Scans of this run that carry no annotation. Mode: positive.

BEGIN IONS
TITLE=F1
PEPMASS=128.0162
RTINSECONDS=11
83.0116 6
84.9538 8
85.9576 5
86.9522 16
86.9900 9
100.0233 5
100.9790 4
101.0183 9
104.9978 9
108.9914 6
110.0051 37
111.0081 10
113.9616 5
118.0353 10
119.0257 8
122.9756 7
123.0115 6
128.0176 100
END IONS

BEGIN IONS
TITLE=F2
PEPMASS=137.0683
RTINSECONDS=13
94.0597 1
135.0105 1
137.0681 100
END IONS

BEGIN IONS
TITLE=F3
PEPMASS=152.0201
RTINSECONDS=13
76.0710 100
77.0751 5
90.9701 4
128.0157 4
129.0161 1
147.0216 2
152.0195 53
END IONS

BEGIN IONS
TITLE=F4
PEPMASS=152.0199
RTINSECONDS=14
76.0709 100
77.0781 6
88.0260 3
107.0134 4
111.0023 4
128.0171 13
136.0762 4
146.0296 3
152.0203 24
END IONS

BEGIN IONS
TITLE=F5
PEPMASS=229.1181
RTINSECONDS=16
86.0556 1
96.0317 1
113.0163 1
114.0636 3
116.0415 1
116.0675 2
118.0812 1
126.0271 1
130.0827 3
132.0625 11
133.0626 1
134.0779 1
138.0175 1
144.0638 1
151.9995 1
154.0838 1
155.0438 1
166.0892 2
168.0480 1
184.0660 1
185.0461 1
188.8801 1
193.9288 1
196.0048 1
196.0600 1
213.0852 1
229.1189 100
END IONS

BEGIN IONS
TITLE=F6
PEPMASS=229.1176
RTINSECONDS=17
116.0661 5
126.0885 2
132.0646 16
145.1028 4
151.0225 3
169.0372 4
170.9169 2
171.0436 2
171.0842 4
179.0290 2
181.9515 2
185.1032 4
187.9853 3
188.0136 3
190.1268 2
195.0787 2
196.0554 5
204.9560 2
206.9973 2
210.0386 2
211.0770 2
211.0975 2
213.0929 5
214.0697 3
215.0242 2
229.1172 100
END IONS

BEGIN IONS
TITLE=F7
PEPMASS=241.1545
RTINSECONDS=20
86.0909 1
110.0300 1
124.0749 1
127.0590 1
142.0222 1
142.0803 1
145.0470 1
150.0488 2
150.0720 1
152.0692 1
154.0007 1
154.0639 2
160.0303 1
164.0542 1
165.0596 3
166.0702 3
167.0726 1
168.0858 2
179.0776 2
182.0468 1
195.0745 1
196.0812 10
197.0849 1
198.1131 1
199.0892 1
205.0670 1
206.0311 1
207.0686 1
210.0567 1
213.1201 1
222.0976 4
223.1138 1
224.0029 1
224.0570 1
229.9562 1
241.1545 100
END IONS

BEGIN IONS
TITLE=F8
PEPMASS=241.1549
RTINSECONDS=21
84.0764 1
95.0081 1
112.0107 1
113.0219 1
122.0571 1
141.0154 3
152.9665 1
159.0280 2
165.0624 6
166.0659 1
168.0623 1
168.0886 3
170.9076 1
178.0522 1
178.0877 1
179.0450 2
179.0752 1
181.1093 1
182.0273 1
183.0211 1
193.9197 1
194.0752 1
195.0731 2
196.0836 9
197.0119 2
197.0825 1
198.0433 1
199.1278 1
205.0990 1
211.0439 1
222.0971 3
224.0595 1
226.1283 1
234.9417 2
235.0074 1
241.1546 100
END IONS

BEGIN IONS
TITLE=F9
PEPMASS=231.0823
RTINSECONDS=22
84.0390 7
95.0379 10
100.0706 8
114.9976 6
116.0347 6
120.0602 8
124.9901 6
126.1076 10
132.9913 8
142.0164 7
142.0839 8
143.0080 6
143.0867 7
156.0081 5
166.0809 7
171.1150 6
172.1049 9
175.0221 8
188.0110 5
190.9990 5
196.0605 6
197.0624 7
215.0305 6
215.0524 7
219.0102 7
229.1530 65
229.1855 7
231.0810 100
END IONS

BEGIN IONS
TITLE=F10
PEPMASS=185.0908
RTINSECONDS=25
110.0548 7
117.9527 4
121.0793 7
139.0843 7
149.0211 5
157.0741 13
157.0960 12
163.9402 6
166.0947 6
167.0813 5
185.0900 100
END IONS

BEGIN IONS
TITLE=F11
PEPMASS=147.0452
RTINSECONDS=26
86.0557 100
87.0395 16
100.1106 5
101.9841 2
105.0294 2
119.0109 5
128.0683 6
128.9474 2
129.0174 3
129.0678 3
133.0646 3
137.0223 1
147.0436 26
END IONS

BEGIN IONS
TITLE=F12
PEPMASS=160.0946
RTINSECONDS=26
84.0772 7
97.9665 7
98.0539 20
99.0548 5
107.9462 8
113.9902 8
117.9568 6
124.0703 5
128.9467 7
136.9463 6
142.0156 5
142.0825 58
143.0895 6
160.0951 100
END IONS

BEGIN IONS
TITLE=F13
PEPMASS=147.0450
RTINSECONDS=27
84.0372 5
86.0549 100
87.0373 14
87.0556 7
88.0574 5
104.0645 5
119.0138 7
128.0700 8
129.0150 16
129.0739 3
130.0181 5
147.0437 18
END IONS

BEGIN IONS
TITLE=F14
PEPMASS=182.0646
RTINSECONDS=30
95.9670 5
119.0460 6
126.0250 10
127.0295 4
138.9409 6
141.9555 3
152.0124 10
155.0574 45
157.9816 4
158.0305 7
159.9686 10
165.0421 4
166.0523 5
167.0449 7
182.0663 100
END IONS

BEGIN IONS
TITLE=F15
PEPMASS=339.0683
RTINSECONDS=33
109.0996 4
142.9390 4
144.9298 6
158.9050 4
162.0345 6
163.0331 10
166.0528 4
171.0085 4
187.9270 3
189.1630 5
198.0310 4
200.0312 6
216.9253 4
219.9668 5
222.0691 4
239.9985 5
256.9629 4
259.0105 5
294.9759 4
296.0744 3
320.9921 6
322.0928 4
337.1047 100
END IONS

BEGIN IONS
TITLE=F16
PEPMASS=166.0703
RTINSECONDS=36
84.9536 20
124.0457 32
125.9849 7
139.0218 9
140.0229 11
149.0439 20
154.9852 8
156.9577 7
162.0097 6
166.0713 100
END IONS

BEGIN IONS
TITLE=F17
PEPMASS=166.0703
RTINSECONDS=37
79.0496 6
84.9541 6
98.0577 5
102.9653 5
103.0568 8
110.9633 7
120.0408 10
120.0771 100
131.0442 7
139.0896 5
143.0092 9
143.9877 6
149.0614 6
151.0359 12
162.0074 6
166.0703 86
END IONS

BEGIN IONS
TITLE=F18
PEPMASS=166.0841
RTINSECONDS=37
103.0482 1
107.0417 1
110.0299 7
120.0778 100
121.0829 3
125.9835 1
131.0506 3
136.0126 1
149.0571 5
166.0839 54
END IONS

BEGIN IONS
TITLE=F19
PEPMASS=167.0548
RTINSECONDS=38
84.9541 1
103.0519 1
107.0439 1
110.0317 3
120.0779 33
121.0810 4
131.0480 1
132.0502 1
167.0546 100
END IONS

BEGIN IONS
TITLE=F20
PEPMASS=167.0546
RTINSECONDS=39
84.9565 1
110.0332 4
120.0780 33
121.0806 6
131.0469 1
149.0570 2
167.0550 100
END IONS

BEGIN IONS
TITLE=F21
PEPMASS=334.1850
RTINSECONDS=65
106.0398 6
113.0264 5
147.0022 4
149.0580 100
150.0587 5
167.0026 4
189.0762 6
197.9907 4
243.9363 4
244.9102 4
268.8907 7
290.8620 4
291.0064 7
313.9808 5
315.1599 7
330.8927 4
332.0770 5
334.1821 24
END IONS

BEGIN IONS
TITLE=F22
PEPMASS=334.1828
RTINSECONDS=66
85.0238 11
101.0240 9
105.0309 30
149.0591 100
150.0649 8
155.0636 8
199.0182 6
219.1342 8
220.1317 10
248.9507 6
268.9068 10
281.9104 10
285.0053 9
287.0774 9
290.8680 11
313.0261 9
313.1900 12
END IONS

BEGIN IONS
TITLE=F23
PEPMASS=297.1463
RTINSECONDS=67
146.9920 9
154.9386 8
199.0332 9
217.9362 5
237.1285 6
255.1297 9
256.9106 10
297.1430 100
END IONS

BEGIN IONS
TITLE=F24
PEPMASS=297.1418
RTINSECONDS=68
115.0711 7
126.0514 13
130.0514 6
130.0856 7
131.0852 8
132.0069 6
165.0892 10
196.9621 6
232.9808 9
239.0893 5
269.1459 5
282.1311 6
292.9769 7
297.1432 100
END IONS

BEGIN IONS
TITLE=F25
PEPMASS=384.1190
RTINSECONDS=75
162.0723 5
188.0543 5
192.0454 4
198.9020 5
203.9345 7
206.0670 11
229.1080 7
234.0637 4
236.0556 4
252.0730 100
253.0753 4
287.9439 5
306.8991 10
350.0283 8
382.1153 4
384.1192 62
END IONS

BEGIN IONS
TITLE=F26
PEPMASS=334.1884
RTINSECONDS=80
85.0952 4
105.0087 5
105.0267 7
137.0556 5
142.9319 6
149.0277 7
149.0562 100
150.0397 3
150.0561 5
210.0782 5
239.0918 11
269.8831 3
297.8664 8
298.8461 5
301.9016 4
332.1287 6
334.1906 48
END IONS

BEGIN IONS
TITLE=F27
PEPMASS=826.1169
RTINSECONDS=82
188.0737 18
189.0695 5
205.0976 36
206.0991 12
235.0942 5
263.9446 5
278.8557 4
294.8166 4
393.9554 5
413.9742 5
483.5542 7
540.0148 5
546.7344 5
573.7438 5
583.7532 5
590.9435 5
591.9479 4
621.9322 4
622.0284 100
623.0258 13
643.9503 7
644.0001 6
662.8695 5
674.0734 4
710.8608 4
721.9598 4
739.7964 4
772.7697 4
792.7883 4
END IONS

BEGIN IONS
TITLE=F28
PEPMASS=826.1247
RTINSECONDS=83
120.9624 6
181.0489 6
188.0672 18
205.0650 5
205.0970 22
276.0875 7
323.1073 7
351.9449 5
362.1361 5
394.8489 11
397.1721 5
436.6886 5
436.9258 5
477.9740 5
478.9804 5
482.8373 9
498.9143 5
509.8560 6
536.8826 9
539.9956 6
541.9991 6
562.8521 5
576.9547 5
621.9813 7
622.0275 100
623.0294 14
626.0695 8
644.0145 10
659.8568 9
724.8539 6
END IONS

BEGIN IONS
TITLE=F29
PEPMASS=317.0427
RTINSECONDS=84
120.9631 9
149.0573 100
150.0597 21
151.0616 6
159.0693 11
189.1168 7
205.1048 6
212.0432 9
228.0483 6
252.2371 7
253.0236 5
267.9813 6
291.0948 11
315.1988 11
END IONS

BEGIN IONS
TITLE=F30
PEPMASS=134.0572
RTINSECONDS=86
116.9253 4
134.0557 100
END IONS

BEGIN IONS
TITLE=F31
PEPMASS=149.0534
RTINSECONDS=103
84.9536 7
105.0283 14
115.9890 7
130.0042 9
131.9966 6
149.0566 100
END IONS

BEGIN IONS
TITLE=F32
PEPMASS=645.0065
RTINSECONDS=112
286.1473 40
348.8188 40
397.0102 75
437.0489 48
445.7193 40
451.0114 43
486.7860 43
496.8500 50
504.3813 52
518.7916 100
540.8786 40
562.8870 52
564.5201 45
568.7893 48
571.7337 45
581.6979 40
623.0610 60
END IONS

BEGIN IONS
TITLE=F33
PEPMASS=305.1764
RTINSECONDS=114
125.0586 100
126.0658 42
132.9644 72
143.0692 58
162.1088 58
180.0237 37
186.9297 51
227.0864 98
228.0940 63
235.8746 42
245.0952 42
259.1056 37
END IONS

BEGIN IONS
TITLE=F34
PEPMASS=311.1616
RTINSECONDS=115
134.0530 13
136.0609 6
140.0648 12
223.0312 7
231.0606 6
235.0544 5
251.0453 6
259.9495 5
261.0567 6
269.1349 7
269.9463 5
308.9885 10
309.2027 7
311.1592 100
END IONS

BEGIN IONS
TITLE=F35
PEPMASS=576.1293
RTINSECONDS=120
174.0189 4
180.0647 5
192.0305 6
210.0408 5
211.0453 1
218.0116 3
229.0875 1
236.0210 8
237.0251 1
254.0339 13
255.0368 1
272.0462 2
309.0921 1
327.0988 8
345.1118 5
354.0839 1
358.0651 2
371.0880 5
376.0862 2
383.0792 3
397.0706 45
398.0755 8
399.0863 1
415.0811 100
416.0849 25
417.0854 3
418.0887 1
433.0959 2
438.1021 3
END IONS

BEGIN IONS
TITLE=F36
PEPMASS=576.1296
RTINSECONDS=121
105.0272 2
174.0208 6
175.0198 2
180.0638 4
192.0349 3
210.0404 2
218.0122 8
228.0565 2
236.0217 14
237.0246 3
254.0334 21
255.0334 1
272.0436 6
273.0444 2
309.0934 2
327.1034 10
328.1078 2
345.1111 5
353.0873 5
354.0852 1
358.0576 3
371.0941 7
397.0719 47
398.0768 8
399.0700 3
401.0702 1
415.0828 100
416.0819 18
417.0837 4
438.1017 4
453.0326 1
END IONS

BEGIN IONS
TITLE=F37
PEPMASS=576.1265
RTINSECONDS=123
149.0850 2
174.0217 3
180.0610 7
187.1041 2
202.0450 2
210.0426 4
218.0114 10
228.0551 2
236.0213 7
237.0280 3
254.0336 4
256.0393 2
272.0496 3
309.0899 2
326.1284 2
327.0996 8
328.1035 4
338.1127 2
345.1154 6
353.0881 2
355.0844 2
358.0560 4
371.0892 4
372.1027 3
383.0864 2
397.0696 42
398.0835 13
399.1200 3
414.2997 2
415.0816 100
416.0843 31
417.0877 3
417.1127 2
419.0561 2
434.0993 2
440.0152 2
END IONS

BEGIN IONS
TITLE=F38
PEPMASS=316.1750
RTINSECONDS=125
85.0250 5
105.0303 6
109.0556 5
137.0586 10
149.0573 100
150.0662 12
155.0683 5
175.0768 10
181.0868 6
185.0682 5
194.9926 7
195.1402 5
196.9402 5
197.0910 4
198.1015 6
214.9733 15
215.0015 8
231.1096 9
239.0892 6
242.1512 6
254.0754 4
257.1031 8
264.1488 5
275.0028 6
276.0430 5
299.1040 9
316.1786 92
END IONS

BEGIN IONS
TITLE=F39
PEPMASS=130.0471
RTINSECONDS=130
83.0537 3
84.0392 58
85.0287 2
85.0445 3
130.0476 100
END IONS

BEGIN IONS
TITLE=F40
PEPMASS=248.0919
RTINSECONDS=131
84.0393 54
91.0489 33
102.0421 7
102.0519 9
129.1241 10
130.0467 90
136.0715 100
188.0991 6
202.0861 8
219.1129 5
220.0971 16
220.1230 5
239.0612 8
END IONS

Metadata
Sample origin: Homo sapiens
Instrument: maXis
Material: urine
Clinical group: healthy
Dataset: DrugMetabolism
Repository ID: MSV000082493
